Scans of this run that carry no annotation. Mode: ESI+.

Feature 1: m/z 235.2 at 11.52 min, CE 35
86.1 999

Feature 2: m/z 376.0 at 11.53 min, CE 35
308.0 999

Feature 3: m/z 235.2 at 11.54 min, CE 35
86.1 999

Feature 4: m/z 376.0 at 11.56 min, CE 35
308.0 999

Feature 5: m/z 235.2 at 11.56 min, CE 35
86.1 999

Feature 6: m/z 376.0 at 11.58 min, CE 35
308.0 999

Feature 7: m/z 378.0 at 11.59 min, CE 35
310.0 999

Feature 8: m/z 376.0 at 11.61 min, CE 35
308.0 999

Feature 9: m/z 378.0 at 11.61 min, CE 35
310.0 999

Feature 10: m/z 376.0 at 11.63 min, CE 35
308.0 999

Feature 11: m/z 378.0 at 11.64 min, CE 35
310.0 999

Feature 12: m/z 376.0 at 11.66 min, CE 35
308.0 999

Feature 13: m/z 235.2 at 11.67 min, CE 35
86.1 999

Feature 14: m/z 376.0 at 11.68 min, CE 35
308.0 999

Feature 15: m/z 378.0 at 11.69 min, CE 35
310.0 999

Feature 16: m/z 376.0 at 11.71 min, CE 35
308.0 999

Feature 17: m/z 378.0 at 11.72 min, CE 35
310.0 999

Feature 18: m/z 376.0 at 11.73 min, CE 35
308.0 999

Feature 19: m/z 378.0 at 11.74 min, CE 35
310.0 999

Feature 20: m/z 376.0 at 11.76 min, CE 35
307.9 999

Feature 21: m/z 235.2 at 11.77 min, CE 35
86.1 999

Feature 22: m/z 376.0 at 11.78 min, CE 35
308.0 999

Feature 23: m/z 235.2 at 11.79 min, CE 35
86.1 999

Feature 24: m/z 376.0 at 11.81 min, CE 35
308.0 999

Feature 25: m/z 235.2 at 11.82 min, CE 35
86.1 999

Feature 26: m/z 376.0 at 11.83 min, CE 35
308.0 999

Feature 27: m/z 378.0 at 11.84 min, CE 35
309.9 999

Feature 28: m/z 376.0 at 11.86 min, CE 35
308.0 999

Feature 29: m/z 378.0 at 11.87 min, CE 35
310.0 999

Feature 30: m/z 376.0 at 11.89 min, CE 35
308.0 999

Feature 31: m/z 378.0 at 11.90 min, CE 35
310.0 999

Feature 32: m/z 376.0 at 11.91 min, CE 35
307.9 999

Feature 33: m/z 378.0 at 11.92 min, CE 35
310.0 999

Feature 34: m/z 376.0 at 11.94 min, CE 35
308.0 999

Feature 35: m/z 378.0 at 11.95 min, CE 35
310.0 999

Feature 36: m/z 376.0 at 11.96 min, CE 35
308.0 999

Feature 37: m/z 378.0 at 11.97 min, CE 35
310.0 999

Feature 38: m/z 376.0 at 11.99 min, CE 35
308.0 999

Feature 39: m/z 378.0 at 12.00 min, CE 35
310.0 999

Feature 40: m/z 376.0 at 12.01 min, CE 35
308.0 999

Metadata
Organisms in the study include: Glycyrrhiza glabra, Glycyrrhiza pallidiflora, Glycyrrhiza uralensis
Mass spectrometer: LTQ-FT (Thermo Fisher Scientific)
Sample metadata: organism: Glycyrrhiza glabra; isolate: KDRI2022_SE34_GG0001; tissue: leaf
Study: Comparison of leaf metabolits among Glycyrrhiza species
